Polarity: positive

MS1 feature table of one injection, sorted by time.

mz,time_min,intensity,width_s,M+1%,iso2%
589.503,16.30,1.5e2,4,-,-
396.328,16.30,1.4e2,74,-,-
527.429,16.30,1.4e2,5,-,-
642.200,16.30,1.2e2,3,55,-
540.528,16.30,1.1e2,9,-,-
630.571,16.30,9.7e1,5,-,-
645.527,16.30,9.3e1,5,-,-
596.595,16.30,8.4e1,5,-,-
514.413,16.30,7.8e1,3,-,-
660.496,16.30,7.6e1,6,-,-
371.096,16.30,7.6e1,4,-,-
726.615,16.30,7.1e1,4,-,-
139.985,16.30,5.5e1,3,-,-
713.615,16.30,4.9e1,4,-,-
633.143,16.30,4.9e1,3,-,-
561.476,16.30,1.6e2,14,-,-
548.492,16.30,1.6e2,11,-,-
538.508,16.30,1.6e2,7,-,-
564.531,16.30,1.5e2,9,-,-
455.382,16.30,1.5e2,4,-,-
485.377,16.30,1.5e2,15,-,-
435.357,16.30,1.4e2,26,-,-
611.503,16.30,1.1e2,5,-,-
627.515,16.30,1.0e2,12,-,-
478.407,16.30,9.8e1,4,-,-
457.347,16.30,8.4e1,5,-,-
758.585,16.30,4.9e1,5,-,-
351.262,16.30,4.4e1,4,-,-
537.480,16.31,1.5e2,6,-,-
523.475,16.31,1.5e2,4,-,-
556.440,16.31,1.3e2,4,-,-
366.310,16.31,1.2e2,46,-,-
433.343,16.31,1.0e2,21,-,-
553.425,16.31,8.1e1,5,-,-
273.160,16.31,7.8e1,11,-,-
408.345,16.31,7.2e1,5,-,-
389.277,16.31,7.2e1,38,-,-
412.374,16.31,5.9e1,2,-,-
371.268,16.31,5.5e1,4,-,-
719.412,16.31,5.3e1,3,-,-
549.485,16.32,1.6e2,19,-,-
487.378,16.32,1.6e2,85,-,-
592.560,16.32,1.6e2,26,-,-
604.549,16.32,1.5e2,16,-,-
697.427,16.32,1.3e2,4,57,-
453.400,16.32,1.2e2,5,-,-
585.492,16.32,1.2e2,5,-,-
703.529,16.32,6.9e1,8,-,-
405.311,16.32,4.5e1,10,-,-
513.402,16.33,1.6e2,9,-,-
697.437,16.33,1.3e2,4,59,35
616.461,16.33,1.1e2,11,-,-
582.580,16.33,9.5e1,4,-,-
426.380,16.33,7.2e1,2,-,-
403.289,16.33,5.6e1,6,-,-
349.283,16.33,4.8e1,3,-,-
447.354,16.34,1.6e2,13,-,-
615.486,16.34,1.5e2,3,-,-
463.387,16.34,1.5e2,17,-,-
565.491,16.34,1.5e2,3,-,-
535.477,16.34,1.3e2,4,-,-
425.367,16.34,1.2e2,18,-,-
492.428,16.34,1.2e2,16,-,-
625.519,16.34,1.0e2,5,-,-
419.329,16.34,7.4e1,4,-,-
486.374,16.34,7.0e1,6,-,-
434.354,16.34,6.8e1,10,-,-
139.987,16.34,5.9e1,13,-,-
707.507,16.34,5.6e1,9,-,-
186.976,16.34,3.8e1,6,-,-
532.460,16.35,1.2e2,3,-,-
411.351,16.35,1.0e2,10,-,-
605.561,16.35,8.4e1,5,-,-
355.287,16.35,7.4e1,22,-,-
964.707,16.35,7.2e1,9,-,-
677.564,16.35,6.3e1,5,-,-
556.561,16.35,4.9e1,4,-,-
548.482,16.35,1.5e2,6,-,-
441.354,16.35,1.4e2,4,-,-
639.273,16.35,1.3e2,4,42,-
453.391,16.35,1.3e2,6,-,-
655.267,16.35,1.2e2,5,56,-
520.463,16.35,1.1e2,7,-,-
635.550,16.35,9.6e1,5,-,-
394.330,16.35,7.2e1,13,-,-
663.462,16.35,6.6e1,5,-,-
671.262,16.35,5.8e1,4,-,-
678.672,16.35,5.7e1,6,-,-
611.171,16.35,5.4e1,9,-,-
721.584,16.35,4.4e1,3,-,-
580.553,16.36,1.5e2,6,-,-
534.474,16.36,1.3e2,8,-,-
629.256,16.36,1.2e2,4,-,-
1213.565,16.36,1.1e2,4,-,-
674.512,16.36,7.1e1,4,-,-
470.440,16.36,5.5e1,5,-,-
381.310,16.36,5.0e1,6,-,-
692.688,16.36,5.0e1,7,-,-
322.289,16.36,4.1e1,18,-,-
410.344,16.37,1.6e2,79,-,-
499.387,16.37,1.2e2,3,-,-
560.493,16.37,1.1e2,9,-,-
357.253,16.37,1.1e2,3,-,-
631.533,16.37,1.0e2,3,-,-
377.285,16.37,9.9e1,8,-,-
380.314,16.37,9.2e1,9,-,-
422.357,16.37,7.8e1,8,-,-
409.343,16.37,7.4e1,20,-,-
365.278,16.37,6.5e1,10,-,-
790.573,16.37,6.1e1,4,-,-
622.270,16.37,4.5e1,3,-,-
621.260,16.37,4.4e1,4,-,-
552.521,16.38,1.6e2,3,-,-
478.413,16.38,1.0e2,4,-,-
634.610,16.38,1.0e2,6,-,-
714.598,16.38,9.3e1,7,-,-
367.299,16.38,8.8e1,10,-,-
498.494,16.38,6.9e1,10,-,-
497.470,16.38,6.8e1,9,-,-
426.387,16.38,6.1e1,6,-,-
969.666,16.38,5.9e1,7,-,-
585.477,16.39,1.3e2,10,-,-
399.305,16.39,1.1e2,3,-,-
921.688,16.39,9.8e1,7,-,-
568.461,16.39,8.4e1,5,-,-
402.284,16.39,5.8e1,12,-,-
663.436,16.39,4.1e1,5,-,-
735.589,16.39,3.8e1,4,-,-
576.526,16.40,1.4e2,10,-,-
538.516,16.40,1.3e2,5,-,-
464.393,16.40,1.1e2,5,-,-
925.636,16.40,9.5e1,3,-,-
926.609,16.40,8.4e1,5,-,-
669.550,16.40,8.0e1,3,-,-
711.577,16.40,6.8e1,6,-,-
497.353,16.40,6.3e1,5,-,-
353.286,16.40,5.7e1,6,-,-
716.533,16.40,5.5e1,3,-,-
461.370,16.40,1.5e2,57,-,-
589.499,16.40,1.4e2,4,-,-
580.561,16.40,1.3e2,6,-,-
439.375,16.40,1.1e2,3,-,-
569.455,16.40,1.0e2,5,-,-
670.557,16.40,9.6e1,13,-,-
502.405,16.40,8.3e1,5,-,-
715.573,16.40,5.4e1,4,-,-
444.333,16.40,5.2e1,5,-,-
571.460,16.41,1.5e2,7,-,-
537.488,16.41,1.4e2,5,-,-
597.496,16.41,1.3e2,4,-,-
546.468,16.41,1.2e2,3,-,-
920.679,16.41,1.2e2,8,-,-
602.539,16.41,1.1e2,8,-,-
647.551,16.41,1.1e2,3,-,-
273.160,16.41,7.4e1,5,-,-
397.337,16.41,6.2e1,6,-,-
696.576,16.41,5.7e1,5,-,-
566.439,16.41,5.4e1,5,-,-
403.294,16.41,5.4e1,6,-,-
510.377,16.41,4.6e1,5,-,-
876.650,16.42,1.6e2,8,62,31
498.386,16.42,1.5e2,7,-,-
552.532,16.42,1.3e2,10,-,-
594.570,16.42,1.2e2,3,-,-
632.585,16.42,1.2e2,7,-,-
357.257,16.42,1.1e2,4,-,-
452.386,16.42,1.0e2,5,-,-
476.403,16.42,8.9e1,8,-,-
363.279,16.42,5.9e1,9,-,-
503.416,16.43,1.6e2,17,-,-
523.474,16.43,1.6e2,8,-,-
615.501,16.43,1.6e2,5,-,-
475.387,16.43,1.5e2,38,-,-
481.428,16.43,1.5e2,28,-,-
496.443,16.43,1.4e2,11,-,-
499.392,16.43,1.3e2,15,-,-
435.358,16.43,1.3e2,9,-,-
611.523,16.43,1.2e2,5,-,-
467.414,16.43,1.2e2,8,-,-
595.487,16.43,1.0e2,6,-,-
433.338,16.43,9.9e1,10,-,-
655.543,16.43,9.5e1,2,-,-
616.560,16.43,9.2e1,5,-,-
712.602,16.43,7.5e1,5,-,-
667.526,16.43,6.9e1,3,-,-
368.300,16.43,6.7e1,19,-,-
742.591,16.43,5.8e1,4,-,-
355.292,16.43,5.5e1,4,-,-
651.648,16.43,5.1e1,4,-,-
472.367,16.43,4.6e1,6,-,-
395.340,16.43,4.4e1,8,-,-
591.508,16.44,1.5e2,6,-,-
881.613,16.44,1.3e2,8,56,-
837.584,16.44,1.2e2,8,-,-
490.403,16.44,1.2e2,8,-,-
629.513,16.44,1.1e2,9,-,-
466.406,16.44,1.0e2,7,-,-
511.486,16.44,9.0e1,5,-,-
476.391,16.44,8.5e1,7,-,-
733.579,16.44,5.3e1,6,-,-
